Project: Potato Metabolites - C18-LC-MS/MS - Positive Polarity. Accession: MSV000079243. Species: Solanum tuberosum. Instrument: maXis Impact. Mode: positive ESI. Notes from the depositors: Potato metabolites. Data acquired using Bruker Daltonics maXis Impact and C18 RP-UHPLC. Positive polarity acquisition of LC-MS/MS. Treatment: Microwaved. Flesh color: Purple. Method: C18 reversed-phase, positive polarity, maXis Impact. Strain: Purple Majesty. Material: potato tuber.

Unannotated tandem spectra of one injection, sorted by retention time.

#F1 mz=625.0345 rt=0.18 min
ions:
  331.952: 3
  393.969: 4
  415.973: 4
  455.985: 3
  475.993: 4
  477.991: 8
  540.006: 16
  541.007: 6
  558.016: 7
  622.029: 100
  623.032: 34

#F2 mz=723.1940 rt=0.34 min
ions:
  104.070: 12
  248.897: 3
  381.079: 100
  382.082: 15
  383.079: 8
  622.027: 21

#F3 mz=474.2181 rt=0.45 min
ions:
  86.098: 20
  87.099: 4
  95.053: 4
  116.034: 5
  127.039: 4
  132.102: 100
  133.061: 34
  136.074: 11
  163.038: 14
  168.065: 4
  182.083: 4
  216.125: 4
  226.069: 6
  238.074: 12
  240.113: 6
  256.082: 6
  258.117: 8
  274.096: 5

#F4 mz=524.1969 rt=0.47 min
ions:
  119.048: 6
  123.043: 17
  136.076: 74
  137.079: 12
  147.043: 17
  165.055: 99
  166.058: 10
  182.081: 100
  183.084: 11

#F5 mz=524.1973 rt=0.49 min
ions:
  119.048: 10
  123.044: 17
  136.076: 72
  137.079: 9
  147.043: 13
  165.055: 95
  166.058: 12
  182.081: 100
  183.084: 10

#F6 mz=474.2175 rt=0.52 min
ions:
  86.096: 28
  97.027: 4
  111.043: 5
  117.034: 5
  122.025: 7
  132.101: 66
  133.060: 27
  133.105: 6
  135.044: 6
  137.061: 4
  138.056: 4
  139.038: 11
  145.027: 9
  152.056: 10
  163.039: 100
  164.043: 9
  165.054: 5
  238.067: 4

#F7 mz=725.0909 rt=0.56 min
ions:
  87.044: 5
  104.070: 63
  105.074: 5
  160.078: 8
  322.129: 6
  339.155: 11
  381.078: 7
  540.004: 4
  622.028: 100
  623.032: 14

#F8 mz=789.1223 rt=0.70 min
ions:
  151.075: 72
  152.079: 6
  168.102: 21
  622.029: 100
  623.031: 13

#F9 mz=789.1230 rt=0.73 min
ions:
  119.038: 4
  139.126: 3
  151.075: 57
  151.111: 4
  152.057: 8
  152.081: 15
  163.038: 4
  164.071: 6
  168.103: 23
  169.103: 4
  175.124: 3
  289.938: 3
  476.994: 4
  540.005: 7
  551.048: 3
  622.029: 100
  623.029: 24
  624.047: 4

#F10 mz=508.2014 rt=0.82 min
ions:
  103.054: 4
  120.081: 100
  121.083: 8
  131.050: 7
  149.059: 7
  166.085: 83
  167.090: 13
  371.147: 4

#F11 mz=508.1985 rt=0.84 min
ions:
  102.059: 3
  103.054: 7
  120.080: 97
  121.082: 16
  131.050: 7
  149.059: 7
  152.054: 5
  166.085: 100
  167.088: 10
  272.034: 4
  329.068: 3

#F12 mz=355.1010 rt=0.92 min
ions:
  86.095: 11
  93.040: 15
  105.934: 10
  117.032: 15
  120.080: 28
  135.043: 43
  136.010: 8
  137.061: 11
  139.038: 15
  145.026: 39
  152.051: 11
  154.084: 9
  163.039: 100
  164.042: 12
  166.087: 12
  174.047: 9
  272.127: 9
  297.157: 9

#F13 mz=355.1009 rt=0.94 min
ions:
  84.958: 11
  117.029: 21
  118.036: 9
  120.082: 26
  121.030: 10
  123.042: 9
  124.041: 10
  128.071: 9
  135.041: 33
  136.076: 14
  139.038: 9
  145.027: 9
  154.051: 10
  163.037: 100
  164.042: 19
  172.095: 25
  251.119: 9
  296.113: 9

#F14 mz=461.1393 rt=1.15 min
ions:
  95.058: 7
  104.056: 7
  133.057: 24
  137.026: 7
  143.084: 7
  143.118: 6
  165.018: 13
  165.052: 7
  166.110: 7
  167.035: 100
  168.038: 8
  186.095: 6
  190.153: 7
  228.035: 7
  239.108: 7
  253.150: 6
  260.168: 7
  438.148: 7

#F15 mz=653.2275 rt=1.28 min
ions:
  139.038: 4
  152.058: 9
  168.066: 4
  238.081: 15
  242.098: 12
  290.114: 5
  336.121: 5
  352.137: 7
  353.144: 100
  354.150: 26
  355.148: 7
  376.115: 5
  491.176: 65
  492.179: 20
  493.189: 4
  622.031: 14
  623.020: 4
  653.230: 11

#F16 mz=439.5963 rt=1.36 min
ions:
  94.040: 12
  95.027: 16
  95.057: 11
  97.029: 27
  111.041: 8
  112.051: 100
  136.061: 55
  148.064: 9
  193.074: 11
  195.004: 9
  226.084: 11
  250.089: 11
  268.111: 12
  310.250: 9
  312.946: 9
  329.177: 9
  349.078: 10
  420.075: 13

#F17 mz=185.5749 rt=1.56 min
ions:
  98.059: 19
  109.009: 19
  110.019: 23
  110.068: 11
  120.000: 11
  121.012: 100
  122.016: 16
  132.946: 11
  136.019: 17
  137.003: 14
  138.015: 15
  149.005: 69
  150.011: 17
  162.029: 12
  164.012: 19
  164.999: 34
  166.008: 52
  179.018: 14

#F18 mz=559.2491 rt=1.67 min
ions:
  144.079: 4
  145.087: 3
  146.061: 12
  159.089: 5
  188.071: 100
  189.074: 22
  205.096: 26

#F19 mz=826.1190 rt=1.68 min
ions:
  188.071: 38
  189.074: 5
  205.097: 14
  622.029: 100
  623.030: 15

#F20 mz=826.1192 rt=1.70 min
ions:
  188.071: 38
  189.074: 5
  205.096: 18
  622.029: 100
  623.031: 12

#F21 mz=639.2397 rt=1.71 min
ions:
  144.082: 5
  146.060: 11
  188.070: 100
  189.075: 11
  205.097: 38
  206.100: 6

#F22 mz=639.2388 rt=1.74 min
ions:
  118.061: 7
  144.081: 13
  146.061: 14
  159.099: 8
  163.046: 5
  173.091: 4
  177.019: 4
  187.868: 4
  188.070: 100
  189.072: 25
  205.099: 29
  206.104: 7
  209.005: 5
  261.050: 7
  287.013: 5
  446.084: 7
  463.111: 11
  464.104: 5

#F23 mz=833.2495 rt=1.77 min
ions:
  97.028: 30
  146.060: 12
  152.056: 70
  181.048: 8
  188.071: 100
  189.076: 19
  205.097: 87
  206.098: 12
  211.059: 7
  309.035: 32
  327.048: 18
  446.116: 13
  447.139: 24
  478.097: 84
  479.093: 42
  479.150: 9
  629.142: 35
  630.143: 14

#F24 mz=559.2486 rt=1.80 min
ions:
  97.035: 8
  118.063: 7
  136.069: 8
  136.928: 7
  142.064: 8
  143.081: 6
  152.053: 10
  159.090: 6
  164.049: 6
  188.071: 100
  189.074: 20
  190.076: 6
  205.097: 38
  206.096: 11
  251.142: 8
  252.138: 7
  262.060: 6
  348.059: 7

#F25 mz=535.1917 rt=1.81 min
ions:
  118.062: 4
  146.059: 14
  159.091: 3
  188.071: 100
  189.073: 10
  205.097: 24
  206.099: 3

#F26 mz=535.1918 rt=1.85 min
ions:
  130.068: 4
  146.060: 24
  147.065: 5
  159.093: 9
  163.039: 6
  183.011: 4
  188.071: 100
  188.124: 3
  189.073: 18
  189.168: 3
  190.071: 6
  205.097: 28
  206.099: 7
  251.143: 3
  261.050: 6

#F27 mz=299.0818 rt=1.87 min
ions:
  97.028: 5
  119.034: 13
  136.061: 100
  137.065: 10

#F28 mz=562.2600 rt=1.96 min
ions:
  163.038: 13
  180.088: 100
  181.091: 10
  234.111: 7
  251.139: 18
  252.142: 3
  312.130: 10

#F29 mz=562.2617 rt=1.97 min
ions:
  163.038: 13
  179.041: 3
  180.088: 100
  181.087: 13
  234.114: 7
  251.139: 28
  252.145: 3
  312.128: 9
  313.149: 3

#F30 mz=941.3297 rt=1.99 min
ions:
  89.116: 12
  163.041: 8
  233.026: 12
  234.109: 12
  251.098: 7
  251.139: 100
  252.144: 14
  253.133: 8
  273.127: 9
  419.237: 9
  443.111: 13
  563.029: 7
  639.066: 10
  675.046: 9
  678.159: 7
  759.291: 7
  895.200: 8
  923.229: 7

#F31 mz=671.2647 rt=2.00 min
ions:
  89.108: 7
  133.029: 5
  135.043: 5
  136.068: 5
  145.027: 5
  163.040: 40
  164.043: 8
  188.083: 5
  189.071: 5
  193.016: 5
  234.111: 13
  243.041: 6
  251.139: 100
  252.140: 19
  290.961: 4
  343.975: 5
  365.164: 5
  441.100: 5

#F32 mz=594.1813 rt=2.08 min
ions:
  99.051: 15
  111.042: 39
  123.047: 16
  130.057: 16
  135.043: 16
  136.064: 19
  147.044: 100
  149.059: 18
  163.036: 54
  165.053: 16
  213.097: 15
  214.091: 17
  231.101: 15
  234.113: 31
  251.139: 50
  275.096: 17
  284.080: 16
  293.102: 29

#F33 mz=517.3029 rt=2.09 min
ions:
  115.084: 9
  137.059: 30
  155.080: 8
  157.060: 9
  162.955: 7
  163.041: 28
  164.043: 23
  165.042: 9
  169.055: 8
  179.075: 11
  188.069: 12
  234.111: 21
  250.144: 53
  251.139: 81
  252.146: 9
  267.170: 100
  268.172: 24
  298.011: 8

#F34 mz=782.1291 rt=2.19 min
ions:
  143.093: 4
  144.081: 100
  145.083: 12
  161.108: 22
  162.110: 3
  188.081: 3
  217.088: 4
  234.120: 4
  367.963: 3
  622.029: 30
  623.035: 5

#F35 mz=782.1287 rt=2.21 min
ions:
  132.106: 5
  142.106: 3
  144.080: 100
  145.082: 18
  146.079: 6
  160.103: 6
  161.106: 18
  306.076: 3
  622.026: 23
  623.029: 7

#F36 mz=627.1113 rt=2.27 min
ions:
  112.053: 13
  134.056: 12
  147.111: 11
  163.039: 12
  170.054: 10
  188.070: 11
  305.054: 11
  317.070: 10
  333.088: 17
  349.061: 11
  367.097: 14
  415.982: 13
  540.994: 10
  542.011: 15
  543.037: 17
  623.030: 18
  624.031: 100
  625.031: 23

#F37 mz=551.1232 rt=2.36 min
ions:
  117.032: 10
  135.045: 13
  145.027: 12
  163.039: 100
  164.041: 5
  200.985: 5
  213.008: 7
  237.004: 8
  255.013: 7
  347.049: 4
  375.038: 9
  377.078: 4
  393.049: 23
  394.055: 6
  395.064: 5
  411.059: 14
  429.074: 17
  430.084: 6

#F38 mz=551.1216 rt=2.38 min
ions:
  117.032: 15
  135.043: 13
  145.028: 12
  163.039: 100
  164.044: 9
  213.005: 5
  237.005: 10
  255.025: 7
  315.014: 5
  323.040: 5
  333.017: 5
  347.040: 5
  375.041: 9
  393.053: 16
  394.053: 6
  411.057: 13
  412.060: 6
  429.069: 15

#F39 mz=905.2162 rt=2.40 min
ions:
  135.043: 4
  145.032: 7
  163.038: 100
  164.040: 16
  165.043: 4
  165.161: 4
  384.098: 4
  429.065: 9
  551.121: 9
  551.627: 4
  555.064: 5
  573.096: 5
  585.099: 5
  747.143: 41
  748.142: 12
  749.147: 7
  750.152: 4
  765.155: 10

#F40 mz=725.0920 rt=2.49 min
ions:
  86.060: 4
  87.041: 4
  104.071: 14
  112.053: 4
  135.044: 6
  139.046: 3
  145.036: 6
  163.039: 100
  164.045: 8
  185.012: 3
  355.101: 12
  356.101: 5
  356.192: 4
  393.061: 4
  415.978: 3
  540.001: 4
  622.030: 36
  623.036: 11

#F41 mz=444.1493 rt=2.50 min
ions:
  85.030: 6
  95.016: 3
  116.020: 3
  116.069: 20
  116.101: 3
  117.074: 6
  124.992: 3
  138.063: 5
  147.077: 3
  149.077: 5
  163.036: 6
  165.018: 15
  166.057: 3
  167.034: 100
  167.080: 5
  168.040: 10
  170.024: 5
  174.092: 3

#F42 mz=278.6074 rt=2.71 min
ions:
  84.044: 36
  115.086: 12
  130.049: 22
  132.046: 9
  145.059: 12
  149.004: 35
  153.065: 11
  165.002: 14
  166.007: 17
  179.016: 60
  192.022: 16
  192.997: 17
  194.026: 31
  195.012: 100
  196.017: 17
  197.007: 10
  207.012: 14
  219.012: 18

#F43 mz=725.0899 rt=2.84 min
ions:
  104.071: 47
  105.076: 9
  136.066: 10
  186.090: 9
  196.097: 9
  253.077: 9
  285.160: 9
  317.117: 10
  339.064: 13
  349.979: 11
  383.088: 10
  407.114: 11
  497.218: 9
  525.128: 12
  540.003: 9
  558.027: 14
  622.022: 100
  623.032: 23

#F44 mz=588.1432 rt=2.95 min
ions:
  82.039: 13
  97.031: 13
  119.033: 13
  136.061: 100
  137.073: 18
  165.023: 15
  234.077: 12
  246.039: 15
  250.092: 13
  329.971: 13
  373.103: 13
  382.047: 18
  397.977: 13
  423.003: 16
  477.128: 12
  558.011: 35
  559.020: 17
  586.041: 16

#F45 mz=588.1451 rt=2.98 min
ions:
  97.028: 11
  119.035: 12
  135.050: 13
  136.063: 100
  137.016: 20
  137.063: 21
  148.033: 12
  155.118: 12
  248.948: 11
  250.096: 12
  288.920: 11
  351.029: 11
  353.956: 11
  382.077: 13
  410.045: 27
  418.838: 12
  475.985: 12
  558.020: 31

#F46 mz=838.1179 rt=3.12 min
ions:
  144.081: 16
  217.097: 32
  218.100: 4
  622.028: 100
  623.030: 14

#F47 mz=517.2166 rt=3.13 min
ions:
  132.078: 3
  144.081: 100
  145.084: 13
  171.093: 5
  217.097: 60
  218.100: 16

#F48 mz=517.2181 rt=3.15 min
ions:
  130.061: 5
  144.080: 100
  145.084: 15
  171.089: 6
  173.106: 3
  217.097: 57
  218.100: 10
  219.104: 3

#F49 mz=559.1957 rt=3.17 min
ions:
  128.051: 4
  142.071: 3
  144.080: 100
  145.022: 3
  145.083: 8
  155.088: 4
  156.088: 3
  164.038: 4
  171.091: 4
  173.105: 4
  174.117: 4
  188.073: 6
  217.097: 44
  217.178: 3
  218.099: 11
  221.093: 4
  336.059: 3
  342.123: 4

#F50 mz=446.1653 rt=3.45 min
ions:
  83.049: 10
  118.087: 10
  121.022: 7
  127.084: 6
  129.101: 10
  145.058: 7
  154.055: 7
  158.995: 7
  167.034: 100
  168.038: 16
  170.043: 6
  181.049: 14
  182.898: 6
  217.143: 8
  265.085: 6
  316.089: 7
  371.112: 8
  407.337: 6

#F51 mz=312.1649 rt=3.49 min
ions:
  85.027: 19
  91.056: 8
  97.027: 14
  98.974: 10
  109.027: 10
  110.034: 21
  119.034: 10
  127.037: 17
  135.029: 37
  136.062: 51
  145.048: 16
  149.048: 7
  152.057: 100
  152.085: 9
  153.039: 10
  153.056: 11
  163.042: 7
  180.088: 8

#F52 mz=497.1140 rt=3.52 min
ions:
  130.053: 8
  136.062: 100
  137.063: 7
  142.086: 10
  155.044: 7
  159.061: 9
  167.034: 20
  175.055: 6
  177.033: 12
  181.062: 7
  184.096: 12
  185.036: 10
  261.128: 11
  291.082: 6
  293.100: 10
  348.070: 17
  437.151: 12
  438.153: 7

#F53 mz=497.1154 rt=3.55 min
ions:
  110.069: 17
  113.998: 16
  126.010: 20
  133.048: 15
  136.061: 55
  137.060: 34
  147.042: 19
  156.115: 24
  163.036: 15
  167.033: 100
  168.043: 19
  177.031: 18
  179.033: 20
  231.043: 15
  231.109: 15
  308.080: 15
  348.065: 16
  437.149: 20

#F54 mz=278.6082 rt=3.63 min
ions:
  84.045: 22
  123.044: 15
  137.007: 13
  154.059: 17
  163.021: 17
  165.001: 30
  173.007: 22
  190.034: 29
  191.014: 18
  194.002: 14
  195.011: 29
  201.000: 66
  202.004: 14
  218.028: 67
  219.011: 100
  220.019: 19
  236.069: 15
  264.068: 19

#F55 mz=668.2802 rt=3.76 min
ions:
  123.043: 5
  167.035: 17
  209.045: 7
  222.113: 44
  223.117: 5
  266.163: 6
  293.186: 68
  294.190: 11
  317.066: 100
  318.068: 17
  335.076: 10
  479.117: 10
  480.122: 4
  531.317: 43
  532.320: 15
  533.322: 4
  625.178: 10
  626.179: 5

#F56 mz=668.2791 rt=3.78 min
ions:
  123.044: 15
  167.033: 20
  209.040: 16
  222.113: 64
  223.118: 17
  265.145: 16
  266.162: 29
  293.187: 99
  294.191: 16
  307.087: 21
  317.066: 100
  318.071: 27
  335.079: 14
  367.269: 17
  479.115: 17
  531.315: 54
  532.317: 30
  625.180: 20

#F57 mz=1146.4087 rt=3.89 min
ions:
  125.059: 7
  142.086: 32
  145.028: 11
  160.097: 100
  161.102: 7
  177.054: 91
  178.057: 14
  195.063: 6
  286.127: 7
  304.137: 6
  321.096: 8
  322.149: 40
  323.153: 7
  339.107: 30
  340.108: 7
  484.204: 22
  501.160: 8
  1146.405: 44

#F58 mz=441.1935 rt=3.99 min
ions:
  112.114: 10
  117.032: 4
  129.138: 7
  135.043: 8
  145.029: 12
  162.057: 21
  163.039: 100
  164.041: 12
  208.060: 7
  220.096: 43
  221.101: 4
  222.113: 4
  250.070: 8
  291.169: 25
  292.176: 6
  294.060: 24
  295.065: 4
  365.254: 9

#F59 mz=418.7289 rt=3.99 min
ions:
  84.070: 15
  84.084: 14
  86.096: 21
  102.057: 23
  120.079: 100
  129.101: 88
  130.089: 14
  133.061: 27
  185.166: 16
  189.087: 16
  216.093: 14
  219.148: 22
  226.119: 15
  233.159: 39
  244.128: 30
  247.142: 21
  345.175: 28
  355.157: 16

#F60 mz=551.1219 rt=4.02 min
ions:
  135.042: 14
  145.028: 16
  147.043: 42
  163.039: 100
  164.045: 19
  167.035: 28
  177.062: 8
  220.096: 7
  249.023: 9
  283.132: 12
  338.146: 7
  343.072: 8
  387.069: 13
  393.050: 12
  411.060: 13
  429.070: 12
  549.118: 11
  549.314: 10

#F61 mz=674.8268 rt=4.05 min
ions:
  136.076: 100
  159.113: 22
  163.040: 41
  167.035: 24
  169.133: 20
  175.119: 32
  187.105: 37
  202.078: 26
  219.133: 43
  233.093: 36
  261.086: 27
  278.114: 35
  305.062: 23
  317.107: 25
  318.201: 20
  354.209: 49
  371.236: 28
  480.169: 29

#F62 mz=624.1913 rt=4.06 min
ions:
  145.027: 6
  177.055: 27
  393.970: 3
  475.994: 3
  477.986: 7
  540.004: 13
  558.015: 4
  622.028: 100

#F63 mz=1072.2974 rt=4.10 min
ions:
  147.044: 65
  148.047: 7
  167.034: 100
  168.037: 10
  169.048: 8
  209.043: 7
  214.052: 7
  258.043: 21
  277.072: 7
  293.102: 56
  294.106: 8
  317.065: 17
  329.086: 16
  335.076: 23
  414.122: 7
  420.097: 8
  459.128: 28
  460.130: 8

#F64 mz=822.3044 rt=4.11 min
ions:
  133.051: 15
  142.088: 32
  145.046: 21
  160.097: 93
  163.042: 23
  167.033: 32
  177.054: 100
  179.050: 16
  181.049: 38
  223.060: 48
  224.066: 26
  259.075: 15
  293.091: 17
  295.100: 15
  317.066: 22
  322.153: 23
  349.091: 25
  549.118: 16

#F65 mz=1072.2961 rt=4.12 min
ions:
  147.044: 100
  167.034: 92
  168.036: 9
  258.041: 23
  293.102: 69
  294.105: 19
  295.083: 10
  317.065: 44
  318.069: 14
  329.086: 12
  335.075: 21
  414.122: 10
  420.093: 13
  459.128: 27
  460.131: 10
  479.115: 12
  892.225: 11
  1054.288: 13

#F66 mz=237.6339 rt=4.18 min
ions:
  77.036: 6
  84.081: 4
  105.032: 9
  123.044: 100
  124.048: 11
  137.058: 11
  145.028: 4
  163.042: 5
  165.056: 7
  222.113: 14

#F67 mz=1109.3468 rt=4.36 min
ions:
  147.044: 11
  167.034: 6
  179.032: 3
  293.102: 17
  294.106: 5
  329.065: 57
  330.070: 11
  347.076: 100
  348.079: 20
  349.082: 5
  491.117: 9
  621.159: 4
  783.211: 20
  784.214: 10
  785.215: 4
  945.264: 26
  946.270: 11
  947.275: 4

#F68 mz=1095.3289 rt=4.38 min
ions:
  147.043: 12
  167.034: 6
  179.034: 4
  293.102: 16
  294.106: 4
  317.063: 4
  329.065: 77
  330.068: 15
  347.076: 100
  348.080: 24
  491.117: 9
  621.153: 8
  783.211: 33
  784.214: 10
  785.213: 5
  945.266: 23
  946.269: 11
  947.273: 4

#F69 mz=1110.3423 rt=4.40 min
ions:
  147.042: 18
  167.035: 9
  175.118: 5
  179.033: 6
  293.103: 22
  317.067: 17
  329.065: 72
  330.070: 11
  347.076: 100
  348.079: 22
  479.121: 15
  491.115: 9
  783.205: 21
  784.216: 11
  787.212: 6
  945.262: 24
  946.268: 15
  949.254: 8

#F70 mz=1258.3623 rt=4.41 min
ions:
  147.044: 87
  167.034: 100
  179.049: 20
  189.032: 18
  209.044: 11
  275.092: 14
  293.102: 95
  294.104: 13
  308.091: 79
  309.093: 16
  315.064: 16
  329.086: 14
  335.076: 29
  444.109: 11
  459.128: 42
  470.143: 11
  600.182: 11
  1258.359: 14

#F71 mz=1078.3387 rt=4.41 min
ions:
  147.044: 15
  167.034: 4
  209.044: 3
  275.090: 5
  287.054: 4
  293.101: 28
  294.107: 4
  303.048: 5
  329.066: 47
  330.069: 11
  347.076: 100
  348.078: 18
  491.116: 8
  783.210: 16
  784.212: 7
  945.264: 11
  946.262: 10

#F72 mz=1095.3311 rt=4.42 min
ions:
  147.043: 22
  167.036: 8
  293.101: 39
  294.106: 11
  317.066: 32
  323.110: 10
  329.065: 79
  330.068: 18
  347.075: 100
  348.083: 12
  491.108: 11
  548.269: 20
  783.212: 18
  784.221: 18
  933.247: 9
  945.259: 31
  946.272: 10
  1095.317: 14

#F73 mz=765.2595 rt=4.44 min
ions:
  111.044: 5
  129.054: 3
  147.044: 100
  148.046: 11
  169.049: 4
  213.091: 7
  257.083: 5
  275.092: 3
  293.102: 50
  294.106: 8
  585.194: 7
  622.029: 4

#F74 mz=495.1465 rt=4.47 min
ions:
  84.079: 3
  136.075: 5
  147.044: 28
  148.047: 10
  149.055: 6
  177.058: 4
  185.013: 8
  202.994: 5
  207.063: 5
  208.069: 4
  231.047: 5
  293.101: 4
  295.104: 4
  332.078: 5
  391.068: 6
  409.082: 9
  428.100: 4
  495.147: 100
